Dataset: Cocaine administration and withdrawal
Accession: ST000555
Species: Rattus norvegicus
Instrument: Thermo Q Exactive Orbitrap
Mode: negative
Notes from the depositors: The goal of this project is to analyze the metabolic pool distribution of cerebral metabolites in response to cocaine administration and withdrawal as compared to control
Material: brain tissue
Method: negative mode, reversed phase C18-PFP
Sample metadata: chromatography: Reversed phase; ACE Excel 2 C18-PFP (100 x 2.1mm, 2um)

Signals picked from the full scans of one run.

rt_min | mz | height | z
5.97 | 111.0 | 1.3e4 | -
5.97 | 85.0 | 1.2e4 | -
5.97 | 690.6 | 1.2e4 | -
5.97 | 439.3 | 1.2e4 | -
5.97 | 167.0 | 1.2e4 | -
5.97 | 672.6 | 1.2e4 | -
5.97 | 968.6 | 1.2e4 | -
5.97 | 835.8 | 1.1e4 | -
5.97 | 850.7 | 1.1e4 | -
5.97 | 962.5 | 1.1e4 | -
5.97 | 671.7 | 1.1e4 | -
5.97 | 441.4 | 9.3e3 | -
5.97 | 702.6 | 8.8e3 | -
5.97 | 223.2 | 8.5e3 | -
5.97 | 893.0 | 8.1e3 | -
5.97 | 201.1 | 6.8e3 | -
5.97 | 382.4 | 6.1e3 | -
5.98 | 832.5 | 4.8e4 | -
5.98 | 688.5 | 1.5e4 | -
5.98 | 709.6 | 1.5e4 | -
5.98 | 463.5 | 1.4e4 | -
5.98 | 137.1 | 1.4e4 | -
5.98 | 805.6 | 1.1e4 | -
5.98 | 261.2 | 1.1e4 | -
5.98 | 580.1 | 1.0e4 | -
5.98 | 715.8 | 1.0e4 | -
5.98 | 803.7 | 9.5e3 | -
5.98 | 522.5 | 9.5e3 | -
5.98 | 274.3 | 8.1e3 | -
5.98 | 780.8 | 7.5e3 | -
5.98 | 665.9 | 4.4e4 | 1
5.98 | 761.6 | 2.1e4 | -
5.98 | 926.8 | 1.3e4 | -
5.98 | 655.6 | 1.0e4 | -
5.98 | 791.4 | 9.8e3 | -
5.98 | 500.8 | 8.9e3 | -
5.98 | 575.5 | 7.8e3 | -
5.98 | 229.1 | 6.1e3 | -
5.99 | 567.4 | 3.5e4 | 1
5.99 | 664.9 | 2.4e4 | -
5.99 | 685.3 | 2.2e4 | -
5.99 | 603.9 | 1.9e4 | -
5.99 | 452.4 | 1.8e4 | 1
5.99 | 604.9 | 1.5e4 | -
5.99 | 891.5 | 1.5e4 | -
5.99 | 475.4 | 1.4e4 | -
5.99 | 461.4 | 1.4e4 | -
5.99 | 520.5 | 1.2e4 | -
5.99 | 668.3 | 1.2e4 | -
5.99 | 448.5 | 1.1e4 | -
5.99 | 187.2 | 6.8e3 | -
5.99 | 383.4 | 6.5e3 | -
5.99 | 977.3 | 6.0e3 | -
6.00 | 680.2 | 1.7e4 | -
6.00 | 708.0 | 1.5e4 | -
6.00 | 916.0 | 1.5e4 | -
6.00 | 818.4 | 1.3e4 | -
6.00 | 852.4 | 1.2e4 | -
6.00 | 624.6 | 9.6e3 | -
6.00 | 802.6 | 8.4e3 | -
6.00 | 642.0 | 8.1e3 | -
6.00 | 978.2 | 7.6e3 | -
6.00 | 848.4 | 6.8e3 | -
6.00 | 734.4 | 6.4e3 | -
6.00 | 955.0 | 6.2e3 | -
6.00 | 451.5 | 2.2e4 | -
6.00 | 877.1 | 2.1e4 | -
6.00 | 626.6 | 1.6e4 | -
6.00 | 980.3 | 1.5e4 | -
6.00 | 708.4 | 1.4e4 | -
6.00 | 617.9 | 1.3e4 | -
6.00 | 694.9 | 1.3e4 | -
6.00 | 637.5 | 1.1e4 | -
6.00 | 673.8 | 1.0e4 | -
6.00 | 650.4 | 9.2e3 | -
6.00 | 982.3 | 8.3e3 | -
6.00 | 971.2 | 6.7e3 | -
6.01 | 606.3 | 2.2e4 | -
6.01 | 565.7 | 2.1e4 | -
6.01 | 667.2 | 1.9e4 | -
6.01 | 892.1 | 1.7e4 | -
6.01 | 563.6 | 1.5e4 | -
6.01 | 636.3 | 1.5e4 | -
6.01 | 656.2 | 9.4e3 | -
6.01 | 292.3 | 9.3e3 | -
6.01 | 993.3 | 8.9e3 | -
6.01 | 785.5 | 7.5e3 | -
6.01 | 727.1 | 6.1e3 | -
6.02 | 950.5 | 4.6e4 | -
6.02 | 902.2 | 2.5e4 | -
6.02 | 562.6 | 1.9e4 | -
6.02 | 707.0 | 1.8e4 | -
6.02 | 364.4 | 1.7e4 | -
6.02 | 676.8 | 1.5e4 | -
6.02 | 508.5 | 1.3e4 | -
6.02 | 610.0 | 1.2e4 | 1
6.02 | 912.3 | 1.0e4 | -
6.02 | 698.8 | 8.9e3 | 1
6.02 | 786.9 | 8.2e3 | -
6.02 | 384.7 | 8.1e3 | -
6.02 | 549.3 | 7.8e3 | -
6.02 | 493.3 | 7.7e3 | -
6.02 | 109.1 | 7.3e3 | -
6.02 | 644.5 | 7.0e3 | -
6.02 | 152.2 | 7.0e3 | -
6.02 | 307.3 | 6.4e3 | -
6.03 | 363.4 | 4.2e4 | -
6.03 | 606.8 | 2.5e4 | 1
6.03 | 789.6 | 2.3e4 | -
6.03 | 284.3 | 2.0e4 | -
6.03 | 655.2 | 1.4e4 | -
6.03 | 917.9 | 1.3e4 | -
6.03 | 608.6 | 1.2e4 | -
6.03 | 678.6 | 1.1e4 | -
6.03 | 95.0 | 9.4e3 | -
6.03 | 265.3 | 7.0e3 | -
6.03 | 922.9 | 1.0e4 | -
6.03 | 878.9 | 1.0e4 | -
6.03 | 591.7 | 8.3e3 | -
6.03 | 712.5 | 6.8e3 | -
6.04 | 517.5 | 2.4e4 | -
6.04 | 570.1 | 1.7e4 | -
6.04 | 589.6 | 1.3e4 | 1
6.04 | 627.4 | 9.6e3 | -
6.04 | 952.7 | 9.0e3 | -
6.04 | 811.6 | 7.8e3 | -
6.04 | 99.0 | 6.7e3 | -
6.04 | 819.6 | 6.5e3 | -
6.04 | 423.5 | 6.0e3 | -
6.05 | 647.4 | 1.1e4 | -
6.05 | 917.3 | 1.1e4 | -
6.05 | 158.9 | 8.9e3 | -
6.05 | 370.5 | 7.5e3 | -
6.05 | 567.7 | 7.0e3 | -
6.05 | 356.6 | 6.7e3 | -
6.05 | 374.5 | 6.7e3 | -
6.05 | 906.6 | 3.5e4 | -
6.05 | 506.4 | 2.3e4 | 1
6.05 | 948.3 | 2.0e4 | -
6.05 | 690.6 | 1.2e4 | -
6.05 | 651.7 | 1.1e4 | -
6.05 | 965.4 | 9.3e3 | -
6.05 | 432.3 | 8.6e3 | -
6.05 | 169.1 | 8.6e3 | -
6.05 | 197.2 | 8.5e3 | -
6.05 | 477.6 | 7.7e3 | -
6.05 | 203.2 | 6.9e3 | -
6.05 | 361.3 | 6.7e3 | -
6.05 | 239.2 | 6.6e3 | -
6.06 | 675.7 | 3.5e4 | -
6.06 | 298.4 | 1.7e4 | -
6.06 | 842.9 | 1.5e4 | -
6.06 | 774.7 | 1.2e4 | -
6.06 | 971.5 | 9.1e3 | 1
6.06 | 713.7 | 9.0e3 | -
6.06 | 841.5 | 8.5e3 | -
6.06 | 538.7 | 7.2e3 | -
6.06 | 442.7 | 6.7e3 | -
6.06 | 806.0 | 6.7e3 | -
6.07 | 434.3 | 4.2e4 | -
6.07 | 402.5 | 3.9e4 | -
6.07 | 902.5 | 2.1e4 | -
6.07 | 619.5 | 1.2e4 | -
6.07 | 800.6 | 1.2e4 | -
6.07 | 433.4 | 1.1e4 | -
6.07 | 899.3 | 1.1e4 | -
6.07 | 856.5 | 1.0e4 | -
6.07 | 342.2 | 8.5e3 | -
6.07 | 702.7 | 7.5e3 | -
6.07 | 892.5 | 7.4e3 | -
6.07 | 570.4 | 6.0e3 | 1
6.07 | 890.2 | 2.4e4 | -
6.07 | 657.7 | 1.9e4 | -
6.07 | 561.6 | 1.6e4 | -
6.07 | 384.3 | 1.4e4 | -
6.07 | 431.3 | 1.3e4 | -
6.07 | 938.6 | 1.2e4 | -
6.07 | 85.0 | 1.1e4 | -
6.07 | 385.4 | 1.1e4 | -
6.07 | 824.6 | 9.9e3 | -
6.07 | 618.6 | 7.3e3 | -
6.07 | 581.9 | 7.0e3 | -
6.07 | 601.4 | 6.4e3 | -
6.07 | 197.0 | 6.2e3 | -
6.07 | 362.4 | 6.2e3 | -
6.08 | 943.4 | 3.3e4 | -
6.08 | 905.5 | 3.1e4 | -
6.08 | 384.9 | 2.7e4 | 1
6.08 | 953.3 | 2.3e4 | -
6.08 | 946.4 | 1.5e4 | -
6.08 | 983.2 | 1.3e4 | -
6.08 | 729.8 | 1.2e4 | -
6.08 | 720.6 | 1.1e4 | -
6.08 | 819.1 | 1.0e4 | -
6.08 | 838.0 | 9.9e3 | -
6.08 | 827.1 | 9.1e3 | -
6.08 | 918.8 | 8.0e3 | -
6.08 | 982.0 | 7.2e3 | -
6.08 | 137.0 | 6.9e3 | -
6.08 | 641.4 | 6.4e3 | -
